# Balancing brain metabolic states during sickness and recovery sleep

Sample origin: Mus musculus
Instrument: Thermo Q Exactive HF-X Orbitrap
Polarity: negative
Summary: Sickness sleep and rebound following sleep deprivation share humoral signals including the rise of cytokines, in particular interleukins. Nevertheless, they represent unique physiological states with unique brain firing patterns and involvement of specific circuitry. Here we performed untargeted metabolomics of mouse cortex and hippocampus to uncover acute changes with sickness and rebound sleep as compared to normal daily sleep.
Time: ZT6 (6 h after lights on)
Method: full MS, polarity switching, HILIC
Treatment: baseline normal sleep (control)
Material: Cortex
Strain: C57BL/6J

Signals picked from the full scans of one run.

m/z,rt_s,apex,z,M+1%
123.996,515,4.3e6,1,5
123.999,515,1.6e6,-,-
506.125,515,1.0e6,-,-
152.996,515,9.7e5,-,-
181.027,515,9.4e5,-,-
76.970,515,9.0e5,-,-
124.032,515,7.7e5,-,-
167.011,515,4.1e5,-,-
230.020,515,3.6e5,-,-
128.007,515,3.5e5,-,-
374.036,515,2.9e5,-,-
226.049,516,3.0e6,1,9
115.040,516,1.1e6,-,-
124.032,516,9.0e5,-,-
125.001,516,7.8e5,-,-
242.080,516,5.5e5,-,-
316.034,516,3.9e5,-,-
756.154,516,3.6e5,-,-
96.970,518,1.8e6,-,-
254.034,518,3.0e5,-,-
101.061,520,4.7e6,-,-
143.108,520,3.5e6,-,-
124.019,520,2.1e6,-,-
121.029,521,4.4e6,-,-
219.175,521,3.8e6,-,-
87.009,521,2.5e6,1,5
387.165,521,2.0e6,-,-
103.999,521,3.2e5,-,-
89.044,522,4.3e6,-,-
195.051,522,1.5e6,1,8
92.047,522,6.9e5,-,-
130.073,522,6.0e5,-,-
386.146,522,3.1e5,-,-
130.074,523,8.0e5,-,-
202.072,524,9.3e5,-,-
346.039,524,8.3e5,-,-
125.018,524,7.0e5,-,-
283.114,524,5.2e5,-,-
346.075,524,4.3e5,-,-
112.052,525,4.7e6,1,4
110.985,525,2.6e6,-,-
130.050,525,1.2e6,-,-
96.020,525,6.2e5,-,-
341.150,525,5.3e5,-,-
249.055,525,3.8e5,-,-
347.053,526,4.7e6,-,-
86.515,526,2.6e6,-,-
86.516,526,2.1e6,-,-
131.059,526,1.6e6,-,-
477.125,526,1.4e6,1,14
392.201,526,1.3e6,1,15
608.195,526,1.2e6,1,20
89.037,526,9.3e5,-,-
331.555,526,3.3e5,-,-
654.341,526,3.1e5,-,-
344.188,526,3.1e5,-,-
693.120,528,4.6e6,1,19
129.092,528,2.7e6,-,-
86.766,528,3.3e5,-,-
664.118,528,2.9e5,-,-
87.045,529,3.3e6,-,-
739.265,529,4.1e5,-,-
253.131,529,3.9e5,-,-
93.034,530,3.9e6,-,-
152.534,530,2.3e6,2,34
346.066,530,1.6e6,-,-
424.033,530,4.3e5,-,-
242.055,530,3.3e5,-,-
499.107,530,3.2e5,-,-
78.959,531,4.6e6,-,-
129.092,531,2.5e6,-,-
458.048,531,7.8e5,-,-
153.036,531,5.4e5,-,-
161.045,532,2.0e6,-,-
88.033,532,3.9e5,-,-
653.140,533,3.1e6,1,22
84.009,533,1.6e6,-,-
121.029,534,4.5e6,-,-
129.092,534,2.6e6,-,-
418.069,534,8.2e5,-,-
143.046,534,4.9e5,-,-
306.093,534,4.5e5,-,-
101.061,535,4.7e6,-,-
219.175,535,3.4e6,-,-
306.068,535,2.5e6,-,-
73.029,535,2.4e6,-,-
135.030,535,1.4e6,-,-
431.091,535,8.5e5,1,17
306.063,535,7.1e5,-,-
177.034,535,5.1e5,-,-
99.045,535,3.9e5,-,-
116.928,535,3.4e5,-,-
306.057,535,3.2e5,-,-
254.078,537,1.3e6,1,16
153.532,537,1.2e6,-,-
102.056,537,1.0e6,-,-
145.047,537,7.9e5,-,-
210.088,537,7.8e5,-,-
160.007,537,6.7e5,-,-
135.541,537,4.7e5,-,-
76.771,537,3.3e5,-,-
153.067,537,3.0e5,-,-
121.029,538,4.4e6,-,-
161.045,538,3.7e6,1,6
76.520,538,2.5e6,-,-
307.074,538,2.4e6,-,-
188.056,538,2.3e6,-,-
76.521,538,2.2e6,-,-
288.066,538,1.8e6,1,10
146.058,538,1.4e6,-,-
145.058,538,9.8e5,-,-
228.099,538,9.6e5,-,-
129.541,538,5.1e5,-,-
260.089,538,3.7e5,-,-
257.054,538,2.9e5,-,-
80.975,539,3.6e6,-,-
613.161,539,2.9e6,1,20
145.075,539,1.0e6,-,-
388.058,539,8.3e5,-,-
145.066,539,7.5e5,-,-
969.187,539,7.0e5,1,46
227.044,539,6.6e5,-,-
166.051,539,3.4e5,-,-
197.057,539,3.2e5,-,-
306.035,540,1.3e6,-,-
306.122,540,1.2e6,1,16
121.041,540,8.7e5,-,-
291.131,540,8.3e5,-,-
218.067,540,7.2e5,-,-
482.040,540,5.1e5,-,-
808.171,540,2.8e5,-,-
80.975,541,2.6e6,-,-
328.058,541,1.8e6,1,15
101.072,541,8.8e5,-,-
125.036,541,6.0e5,-,-
167.044,541,4.5e5,-,-
635.143,541,4.3e5,-,-
107.025,541,3.8e5,-,-
126.031,541,3.2e5,-,-
109.041,541,3.2e5,-,-
174.957,542,4.3e6,-,-
138.020,542,3.9e6,-,-
171.139,542,1.7e6,-,-
172.901,542,5.2e5,-,-
410.050,542,4.0e5,-,-
314.097,542,3.7e5,-,-
344.032,542,3.6e5,-,-
146.042,543,3.9e6,-,-
156.946,543,1.8e6,-,-
487.178,543,1.1e6,-,-
144.067,543,6.7e5,-,-
86.025,543,2.8e5,-,-
131.046,544,2.1e6,-,-
570.093,544,3.8e5,-,-
131.001,545,2.9e6,-,-
199.038,545,8.1e5,-,-
331.055,545,4.1e5,-,-
147.043,547,3.3e6,-,-
129.092,547,3.0e6,-,-
315.081,547,2.9e6,1,10
293.099,547,2.0e6,1,12
231.062,547,1.4e6,-,-
365.135,547,6.5e5,-,-
146.561,547,6.2e5,-,-
250.019,547,6.2e5,-,-
145.533,547,6.1e5,-,-
349.018,547,5.9e5,-,-
107.066,547,4.5e5,-,-
245.971,547,3.5e5,-,-
302.099,547,3.4e5,-,-
117.092,547,3.0e5,-,-
139.023,547,2.9e5,-,-
284.991,547,2.9e5,-,-
100.040,547,2.9e5,-,-
80.975,548,4.6e6,-,-
143.108,548,3.6e6,-,-
175.025,548,2.3e6,1,10
151.040,548,8.4e5,-,-
168.028,548,7.7e5,-,-
357.134,548,6.1e5,-,-
134.049,548,4.9e5,-,-
234.923,548,4.0e5,-,-
327.997,548,3.1e5,-,-
423.030,548,3.0e5,-,-
517.073,548,2.9e5,-,-
496.148,548,2.8e5,-,-
98.025,549,7.1e5,-,-
174.899,549,5.3e5,-,-
130.051,550,1.2e6,-,-
250.010,550,1.1e6,-,-
146.036,550,1.0e6,-,-
261.073,550,1.0e6,1,17
388.058,550,5.4e5,-,-
382.550,550,3.9e5,-,-
501.068,550,3.8e5,-,-
251.973,550,3.2e5,-,-
101.061,551,4.3e6,1,14
158.952,551,4.2e6,-,-
138.020,551,4.0e6,-,-
96.970,551,3.5e6,-,-
292.062,551,7.9e5,-,-
236.929,551,7.8e5,-,-
329.112,551,7.7e5,-,-
411.094,551,5.5e5,-,-
204.051,551,5.0e5,-,-
343.057,551,4.8e5,-,-
80.980,551,3.4e5,-,-
200.056,551,3.2e5,-,-
88.040,552,4.0e6,-,-
143.108,552,3.4e6,-,-
184.938,552,7.7e5,-,-
264.041,553,2.4e6,-,-
73.029,553,1.8e6,-,-
204.913,553,1.5e6,-,-
156.030,553,1.4e6,-,-
346.023,553,6.7e5,-,-
101.061,554,4.4e6,-,-
96.970,554,4.2e6,-,-
152.012,554,1.2e6,-,-
122.985,554,9.9e5,-,-
82.979,554,3.8e5,-,-
154.027,554,2.9e5,-,-
222.923,555,4.7e6,-,-
219.175,555,3.8e6,-,-
115.004,555,3.7e6,-,-
286.895,555,1.2e6,-,-
244.938,555,9.3e5,-,-
428.004,555,8.6e5,-,-
95.962,555,8.4e5,-,-
278.005,555,4.4e5,-,-
282.890,557,8.7e5,-,-
439.088,557,8.7e5,-,-
180.900,557,8.4e5,-,-
80.980,557,6.3e5,-,-
357.107,557,5.2e5,-,-
89.044,557,5.1e5,-,-
112.040,558,4.7e6,-,-
174.035,558,4.3e6,-,-
160.061,558,1.4e6,-,-
296.030,558,1.3e6,-,-
174.048,559,3.3e6,1,19
174.054,559,2.3e6,-,-
86.517,559,1.7e6,-,-
134.047,559,1.2e6,-,-
177.048,559,1.1e6,-,-
71.014,559,4.4e5,-,-
397.114,559,4.3e5,-,-
238.921,559,3.2e5,-,-
173.374,560,1.4e6,2,30
174.711,560,1.4e6,3,45
175.062,560,7.7e5,-,-
84.045,560,5.6e5,-,-
96.993,560,4.7e5,-,-
429.104,561,7.3e5,-,-
133.061,561,5.6e5,-,-
196.023,561,5.2e5,-,-
86.025,561,3.7e5,-,-
479.096,561,3.0e5,-,-
137.041,562,4.0e6,-,-
74.025,562,1.6e6,-,-
389.097,562,1.3e6,-,-
411.078,562,6.8e5,-,-
532.155,562,6.2e5,-,-
140.012,562,4.5e5,-,-
425.136,562,4.1e5,-,-
130.038,562,4.0e5,-,-
113.044,562,3.5e5,-,-
572.163,562,3.5e5,-,-
152.996,562,3.0e5,-,-
108.042,563,1.0e6,-,-
320.987,563,3.2e5,-,-
133.027,563,3.2e5,-,-
387.045,563,2.9e5,-,-
225.099,564,3.6e6,-,-
371.071,564,2.6e6,-,-
273.038,564,1.8e6,-,-
273.966,564,8.2e5,-,-
131.035,564,3.3e5,-,-
205.960,564,3.1e5,-,-
385.128,564,3.0e5,-,-
166.029,565,3.4e5,-,-
329.060,567,5.8e5,-,-
386.062,567,5.3e5,-,-
73.029,568,2.0e6,-,-
368.036,568,6.3e5,-,-
138.020,569,3.9e6,1,9
143.108,569,3.9e6,-,-
304.044,569,9.6e5,-,-
365.002,569,7.0e5,-,-
382.094,569,4.3e5,-,-
382.100,569,4.0e5,-,-
101.061,570,4.7e6,-,-
366.965,570,5.4e5,-,-
351.006,570,5.3e5,-,-
248.984,571,2.3e6,1,4
84.009,571,1.6e6,1,4
300.049,571,1.2e6,1,9
115.040,571,1.1e6,-,-
402.987,571,1.0e6,-,-
212.963,571,9.4e5,-,-
103.004,571,5.7e5,-,-
346.970,571,4.5e5,-,-
326.961,571,4.5e5,-,-
192.988,571,3.7e5,-,-
128.037,571,3.6e5,-,-
105.936,571,2.8e5,-,-
121.029,572,4.4e6,-,-
87.045,572,3.7e6,-,-
129.092,572,2.6e6,-,-
89.024,572,1.4e6,-,-
252.988,572,8.4e5,-,-
270.932,572,4.8e5,-,-
312.955,572,4.5e5,-,-
503.028,572,3.0e5,-,-
135.030,573,2.6e6,-,-
274.104,573,1.6e6,1,11
174.088,573,7.7e5,-,-
555.009,573,5.8e5,1,16
131.082,573,4.2e5,-,-
343.057,573,4.1e5,-,-
517.024,573,3.1e5,-,-
647.065,574,2.1e6,1,21
428.026,574,1.4e6,1,11
487.100,574,1.2e6,1,17
405.010,574,1.2e6,1,10
498.993,574,6.9e5,1,10
211.001,574,5.9e5,-,-
80.758,574,3.8e5,-,-
498.077,574,3.5e5,-,-
280.023,574,3.4e5,-,-
111.020,574,3.2e5,-,-
401.025,574,3.0e5,-,-
80.759,574,2.9e5,-,-
229.012,576,4.3e6,1,5
171.139,576,1.6e6,-,-
401.006,576,1.3e6,1,15
553.048,576,5.6e5,-,-
464.977,576,5.3e5,-,-
345.010,576,3.8e5,-,-
324.026,576,2.8e5,-,-
73.029,577,2.8e6,-,-
89.024,577,1.2e6,-,-
334.126,577,6.0e5,1,22
341.004,577,5.5e5,-,-
493.027,578,1.9e6,1,12
163.073,578,1.1e6,-,-
154.062,578,8.3e5,-,-
99.009,578,7.6e5,-,-
134.047,579,9.3e5,-,-
278.528,579,7.8e5,2,19
344.039,579,5.1e5,-,-
580.047,579,3.4e5,-,-
324.945,579,3.2e5,-,-
250.973,579,3.0e5,-,-
129.019,580,2.9e6,-,-
246.968,580,1.5e6,-,-
174.947,580,4.4e5,-,-
429.058,580,3.6e5,-,-
117.022,580,3.1e5,-,-
228.957,580,2.8e5,-,-
143.108,581,3.6e6,-,-
78.959,581,3.0e6,-,-
338.989,581,2.2e6,1,5
253.050,581,1.7e6,1,9
398.955,581,4.8e5,-,-
261.097,581,3.5e5,-,-
409.113,581,3.2e5,-,-
121.029,582,4.4e6,-,-
93.034,582,4.4e6,-,-
317.028,582,1.4e6,1,10
258.038,582,7.5e5,-,-
147.015,582,4.6e5,-,-
147.043,582,2.8e5,-,-
302.533,583,2.0e6,-,-
103.040,583,1.0e6,-,-
85.029,583,7.3e5,-,-
259.022,583,6.6e5,-,-
268.916,583,3.8e5,-,-
303.035,583,3.5e5,-,-
247.031,585,3.0e6,-,-
156.946,585,1.7e6,-,-
101.024,585,1.3e6,1,6
275.125,585,1.2e6,1,10
67.343,585,5.2e5,-,-
628.057,585,4.4e5,1,20
106.041,585,3.7e5,-,-
67.344,585,3.4e5,-,-
328.981,586,7.3e5,-,-
251.004,586,6.2e5,-,-
210.028,586,4.2e5,-,-
219.175,587,3.5e6,-,-
84.009,587,1.6e6,1,4
89.024,587,1.1e6,-,-
273.038,587,1.1e6,1,6
116.928,587,7.2e5,-,-
172.025,587,5.9e5,-,-
230.115,587,5.1e5,-,-
280.104,587,3.7e5,-,-
177.040,587,2.9e5,-,-
613.140,588,1.5e6,1,21
